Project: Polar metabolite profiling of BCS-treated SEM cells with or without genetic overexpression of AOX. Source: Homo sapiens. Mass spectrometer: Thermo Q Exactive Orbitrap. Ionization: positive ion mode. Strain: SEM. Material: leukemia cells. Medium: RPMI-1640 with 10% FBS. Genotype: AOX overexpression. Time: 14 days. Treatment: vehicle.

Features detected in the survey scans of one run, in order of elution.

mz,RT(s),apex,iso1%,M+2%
116.070,850,1.5e5,-,-
709.928,850,1.3e5,-,-
98.984,850,7.0e4,-,-
175.058,850,6.3e4,-,-
558.983,850,5.7e4,-,-
213.148,850,4.4e4,-,-
993.297,850,4.4e4,-,-
130.142,850,3.2e4,-,-
185.119,852,1.8e5,-,-
138.105,852,1.0e5,-,-
167.103,852,1.0e5,-,-
709.641,852,5.2e4,-,-
254.092,852,5.1e4,-,-
263.104,852,3.7e4,-,-
271.226,852,3.5e4,-,-
248.122,852,3.4e4,-,-
185.120,853,8.3e4,-,-
828.250,853,5.5e4,-,-
221.003,853,3.8e4,-,-
154.049,853,3.2e4,-,-
139.123,855,4.7e5,-,-
175.130,855,5.0e4,-,-
449.335,855,3.5e4,-,-
180.102,855,3.3e4,-,-
714.720,862,5.3e4,-,-
428.034,862,5.1e4,-,-
210.100,867,3.5e4,-,-
142.948,869,3.8e4,-,-
111.091,870,3.8e5,-,-
457.302,872,3.4e4,-,-
189.134,873,9.1e4,-,-
175.180,878,3.3e4,-,-
164.067,881,1.9e5,-,-
166.064,883,3.2e4,-,-
184.180,889,1.3e5,-,-
227.127,895,3.2e4,-,-
183.078,898,3.2e4,-,-
709.642,900,3.6e4,-,-
112.039,901,3.4e4,-,-
247.226,903,4.1e4,-,-
262.887,908,4.9e4,-,-
257.932,909,1.2e5,-,-
296.044,911,5.5e4,-,-
212.149,912,4.1e4,-,-
456.936,918,5.2e4,-,-
116.045,918,4.5e4,-,-
193.002,922,3.6e4,-,-
828.418,923,4.1e4,-,-
239.127,925,8.4e4,-,-
180.044,931,6.7e4,-,-
122.006,931,3.4e4,-,-
273.253,934,3.4e4,-,-
172.133,939,1.6e5,-,-
123.040,940,2.7e5,-,-
241.154,940,5.9e4,-,-
87.104,940,4.5e4,-,-
133.101,953,4.0e4,-,-
202.107,970,3.3e4,-,-
177.148,973,3.4e4,-,-
828.418,975,3.4e4,-,-
375.935,976,6.2e4,-,-
346.980,978,3.2e4,-,-
827.916,979,3.2e4,-,-
311.944,982,5.2e4,-,-
96.957,984,3.4e4,-,-
367.092,986,4.6e4,-,-
141.051,989,4.6e4,-,-
143.106,992,5.1e4,-,-
221.016,992,4.4e4,-,-
256.983,996,3.3e4,-,-
709.785,998,5.2e4,-,-
280.983,1001,3.2e4,-,-
158.165,1003,2.0e5,-,-
378.898,1003,4.0e4,-,-
612.176,1003,3.3e4,-,-
233.967,1006,4.9e4,-,-
274.994,1009,6.0e4,-,-
213.112,1009,3.5e4,-,-
198.001,1011,6.4e4,-,-
201.112,1014,3.4e4,-,-
176.139,1020,3.4e4,-,-
322.908,1020,3.3e4,-,-
197.153,1022,3.4e4,-,-
351.936,1025,7.9e4,-,-
710.071,1026,4.4e4,-,-
120.972,1026,3.7e4,-,-
136.950,1031,4.9e4,-,-
173.117,1034,4.2e4,-,-
197.017,1036,8.1e4,-,-
438.839,1036,3.8e4,-,-
274.944,1036,3.3e4,-,-
452.879,1037,4.8e4,-,-
273.960,1039,4.9e4,-,-
297.959,1042,6.8e4,-,-
374.901,1043,1.4e5,-,-
165.087,1045,1.8e5,-,-
143.039,1045,1.4e5,-,-
710.215,1045,4.0e4,-,-
153.091,1047,8.5e4,-,-
120.023,1047,3.4e4,-,-
203.955,1048,3.8e4,-,-
125.038,1050,3.2e4,-,-
119.039,1051,5.0e4,-,-
127.075,1051,3.8e4,-,-
296.925,1053,9.5e4,-,-
211.096,1053,7.0e4,-,-
169.122,1053,6.7e4,-,-
440.941,1053,3.4e4,-,-
161.050,1056,6.5e4,-,-
422.863,1056,3.5e4,-,-
362.896,1059,4.9e4,-,-
184.919,1059,3.8e4,-,-
400.854,1059,3.7e4,-,-
290.883,1061,6.8e4,-,-
218.948,1061,5.5e4,-,-
414.848,1061,4.0e4,-,-
356.854,1061,3.5e4,-,-
215.164,1061,3.3e4,-,-
157.122,1064,3.7e4,-,-
210.196,1065,4.4e4,-,-
223.096,1067,3.9e4,-,-
141.066,1067,3.3e4,-,-
140.971,1070,2.3e5,-,-
149.059,1070,1.8e5,-,-
84.963,1070,1.6e5,-,-
308.884,1070,7.9e4,-,-
97.076,1070,6.3e4,-,-
202.921,1071,1.8e5,-,-
168.938,1071,1.2e5,-,-
226.936,1071,1.2e5,-,-
186.944,1071,1.2e5,-,-
484.894,1071,1.2e5,-,-
250.999,1073,1.2e5,-,-
286.927,1073,1.2e5,-,-
358.879,1073,1.0e5,-,-
160.180,1073,9.0e4,-,-
261.130,1074,1.4e5,-,-
226.904,1074,1.4e5,-,-
70.753,1074,9.4e4,-,-
234.907,1076,5.3e5,-,-
128.945,1076,3.9e5,-,-
404.884,1076,3.2e5,-,-
292.875,1076,3.1e5,-,-
128.941,1076,2.4e5,-,-
332.867,1076,2.2e5,-,-
168.953,1076,2.1e5,-,-
960.250,1076,1.8e5,-,-
199.169,1076,1.7e5,-,-
686.323,1076,1.5e5,-,-
209.941,1076,1.5e5,-,-
792.786,1076,1.4e5,-,-
294.872,1076,1.3e5,-,-
562.826,1076,1.3e5,-,-
73.064,1076,9.9e4,-,-
80.084,1076,9.8e4,-,-
274.897,1077,5.0e5,-,-
795.730,1077,3.1e5,-,-
549.868,1077,2.7e5,-,-
842.791,1077,2.6e5,-,-
527.885,1077,2.3e5,-,-
441.295,1077,2.2e5,-,-
951.732,1077,2.2e5,-,-
542.321,1077,2.1e5,-,-
719.297,1077,2.1e5,-,-
822.736,1077,2.1e5,-,-
656.827,1077,2.0e5,-,-
647.779,1077,2.0e5,-,-
212.032,1077,1.8e5,-,-
215.125,1077,1.7e5,-,-
678.806,1077,1.7e5,-,-
868.721,1077,1.7e5,-,-
781.796,1077,1.6e5,-,-
169.980,1077,1.5e5,-,-
236.933,1077,1.4e5,-,-
718.826,1077,1.3e5,-,-
722.773,1077,1.3e5,-,-
331.207,1077,1.2e5,-,-
86.974,1077,1.1e5,-,-
82.026,1077,9.6e4,-,-
209.972,1077,9.6e4,-,-
169.949,1079,5.2e5,-,-
128.961,1079,5.1e5,-,-
128.993,1079,4.6e5,-,-
937.771,1079,4.3e5,-,-
835.752,1079,4.0e5,-,-
316.919,1079,4.0e5,-,-
908.740,1079,3.9e5,-,-
845.265,1079,3.6e5,-,-
697.314,1079,3.4e5,-,-
422.883,1079,3.4e5,-,-
972.713,1079,3.3e5,-,-
762.756,1079,3.3e5,-,-
918.263,1079,3.0e5,-,-
170.950,1079,3.0e5,-,-
465.884,1079,2.9e5,-,-
398.838,1079,2.9e5,-,-
770.303,1079,2.8e5,-,-
655.326,1079,2.8e5,-,-
979.758,1079,2.6e5,-,-
992.722,1079,2.6e5,-,-
739.307,1079,2.6e5,-,-
930.724,1079,2.5e5,-,-
677.304,1079,2.4e5,-,-
626.284,1079,2.3e5,-,-
761.285,1079,2.2e5,96,-
593.328,1079,2.0e5,-,-
710.278,1079,1.7e5,-,-
772.276,1079,1.7e5,-,-
115.123,1079,1.5e5,-,-
266.943,1079,1.5e5,-,-
528.886,1079,1.4e5,-,-
372.906,1079,1.3e5,-,-
644.334,1079,1.2e5,-,-
106.971,1079,1.2e5,-,-
91.420,1079,1.1e5,-,-
425.866,1080,5.3e5,-,-
751.764,1080,5.2e5,-,-
572.802,1080,4.8e5,-,-
699.789,1080,4.6e5,40,-
976.659,1080,4.5e5,-,-
398.882,1080,3.8e5,-,-
413.264,1080,3.7e5,-,-
877.738,1080,3.6e5,-,-
758.810,1080,3.0e5,-,-
784.729,1080,3.0e5,-,-
426.866,1080,3.0e5,-,-
73.196,1080,2.9e5,-,-
234.933,1080,2.8e5,-,-
846.736,1080,2.8e5,-,-
638.792,1080,2.6e5,-,-
865.276,1080,2.5e5,-,-
532.832,1080,2.4e5,-,-
823.290,1080,2.3e5,112,-
991.754,1080,2.0e5,-,-
708.806,1080,2.0e5,-,-
582.337,1080,1.9e5,-,-
248.930,1080,1.8e5,-,-
462.876,1080,1.8e5,-,-
210.942,1080,1.7e5,-,-
753.737,1080,1.6e5,-,-
275.030,1080,1.4e5,-,-
89.416,1080,1.3e5,-,-
77.641,1080,1.2e5,-,-
84.970,1080,1.2e5,-,-
100.752,1080,1.1e5,-,-
104.008,1080,1.0e5,-,-
70.315,1080,1.0e5,-,-
526.830,1081,5.3e5,-,-
888.735,1081,4.2e5,57,-
102.974,1081,3.6e5,-,-
961.720,1081,3.5e5,-,-
778.821,1081,3.3e5,-,-
689.767,1081,2.9e5,-,-
624.324,1081,2.8e5,-,-
70.753,1081,2.5e5,-,-
773.748,1081,2.0e5,-,-
926.779,1081,1.9e5,-,-
185.114,1081,1.9e5,-,-
907.270,1081,1.8e5,167,-
438.877,1081,1.6e5,-,-
857.728,1081,1.6e5,-,-
72.758,1081,1.4e5,-,-
504.803,1081,1.4e5,-,-
679.264,1081,1.4e5,-,-
890.702,1081,1.3e5,-,-
82.089,1081,1.3e5,-,-
75.199,1081,1.2e5,-,-
478.870,1081,8.6e4,-,-
85.219,1081,8.3e4,-,-
674.830,1083,4.8e5,-,-
84.963,1083,3.6e5,-,-
340.901,1083,3.3e5,-,-
781.295,1083,2.7e5,-,-
234.076,1083,2.5e5,-,-
356.911,1083,2.5e5,-,-
817.714,1083,2.3e5,-,-
949.257,1083,2.2e5,-,-
717.826,1083,2.1e5,-,-
688.295,1083,2.0e5,-,-
834.281,1083,2.0e5,-,-
750.294,1083,1.8e5,-,-
803.278,1083,1.8e5,80,-
885.788,1083,1.8e5,-,-
447.345,1083,1.7e5,-,-
425.285,1083,1.6e5,-,-
342.895,1083,1.6e5,-,-
317.914,1083,1.5e5,-,-
442.898,1083,1.4e5,-,-
308.884,1083,1.4e5,-,-
740.809,1083,1.4e5,-,-
668.291,1083,1.1e5,-,-
72.757,1083,7.0e4,-,-
157.083,1084,5.0e5,-,-
981.731,1084,4.7e5,-,-
655.828,1084,4.5e5,-,-
601.845,1084,4.3e5,-,-
824.760,1084,4.1e5,-,-
765.733,1084,3.1e5,-,-
783.770,1084,2.8e5,54,-
340.863,1084,2.5e5,-,-
488.867,1084,2.5e5,-,-
712.251,1084,2.5e5,-,-
572.848,1084,2.4e5,-,-
635.316,1084,2.3e5,-,-
332.914,1084,2.3e5,-,-
250.948,1084,2.2e5,-,-
921.705,1084,2.2e5,-,-
604.320,1084,2.1e5,-,-
730.788,1084,2.1e5,-,-
77.642,1084,1.9e5,-,-
929.253,1084,1.9e5,149,-
615.306,1084,1.9e5,-,-
298.921,1084,1.6e5,-,-
657.299,1084,1.4e5,-,-
646.307,1084,1.4e5,79,-
732.249,1084,1.4e5,-,-
408.867,1084,1.3e5,-,-
752.267,1084,1.2e5,-,-
77.639,1084,1.1e5,-,-
292.907,1084,1.0e5,-,-
193.131,1084,9.4e4,-,-
374.855,1084,8.7e4,-,-
895.777,1086,4.8e5,-,-
793.757,1086,3.8e5,-,-
837.716,1086,3.7e5,-,-
941.709,1086,3.6e5,-,-
531.831,1086,3.5e5,-,-
994.696,1086,3.4e5,-,-
919.733,1086,3.4e5,-,-
815.741,1086,3.4e5,-,-
213.146,1086,3.0e5,-,-
435.853,1086,2.8e5,-,-
477.844,1086,2.6e5,-,-
466.854,1086,2.5e5,-,-
659.271,1086,2.4e5,-,-
497.854,1086,2.4e5,-,-
827.736,1086,2.4e5,-,-
708.305,1086,2.3e5,-,-
171.099,1086,2.2e5,-,-
466.885,1086,2.1e5,-,-
728.316,1086,2.0e5,-,-
559.852,1086,2.0e5,-,-
606.291,1086,2.0e5,88,-
528.853,1086,2.0e5,-,-
876.268,1086,1.9e5,-,-
413.858,1086,1.8e5,-,-
75.200,1086,1.8e5,-,-
844.713,1086,1.5e5,-,-
149.117,1086,1.2e5,-,-
239.127,1086,1.0e5,-,-
234.927,1087,4.9e5,-,-
274.922,1087,4.4e5,-,-
637.791,1087,4.2e5,-,-
173.078,1087,3.1e5,-,-
128.964,1087,3.0e5,-,-
739.808,1087,2.5e5,-,-
302.904,1087,2.3e5,-,-
340.897,1087,2.2e5,-,-
792.287,1087,2.1e5,-,-
845.769,1087,1.9e5,-,-
666.318,1087,1.9e5,-,-
658.739,1087,1.4e5,-,-
301.139,1087,1.2e5,-,-
249.184,1087,1.2e5,-,-
710.778,1087,9.6e4,-,-
128.913,1089,3.0e5,-,-
297.920,1089,2.8e5,-,-
168.938,1089,2.1e5,-,-
273.167,1089,1.7e5,-,-
414.267,1089,1.5e5,-,-
862.801,1089,1.1e5,-,-
141.138,1089,8.9e4,-,-
73.065,1089,8.6e4,-,-
128.962,1090,2.8e5,-,-
239.088,1090,1.9e5,-,-
590.853,1090,1.3e5,-,-
142.966,1090,1.2e5,-,-
610.178,1090,1.1e5,-,-
83.060,1092,8.9e4,-,-
111.055,1092,8.3e4,-,-
393.289,1092,8.1e4,-,-
484.894,1093,1.1e5,-,-
152.128,1093,7.4e4,-,-
286.927,1095,1.5e5,-,-
184.180,1095,1.4e5,-,-
250.999,1095,1.3e5,-,-
399.248,1095,1.1e5,-,-
100.112,1095,1.1e5,-,-
312.906,1095,9.1e4,-,-
158.165,1095,8.9e4,-,-
169.122,1095,8.7e4,-,-
444.848,1095,6.3e4,-,-
759.212,1095,5.3e4,-,-
71.085,1095,4.6e4,-,-
154.044,1096,1.3e5,-,-
147.168,1096,1.1e5,-,-
119.089,1096,9.7e4,-,-
268.893,1096,9.0e4,-,-
123.080,1096,6.0e4,-,-
180.964,1098,2.1e5,-,-
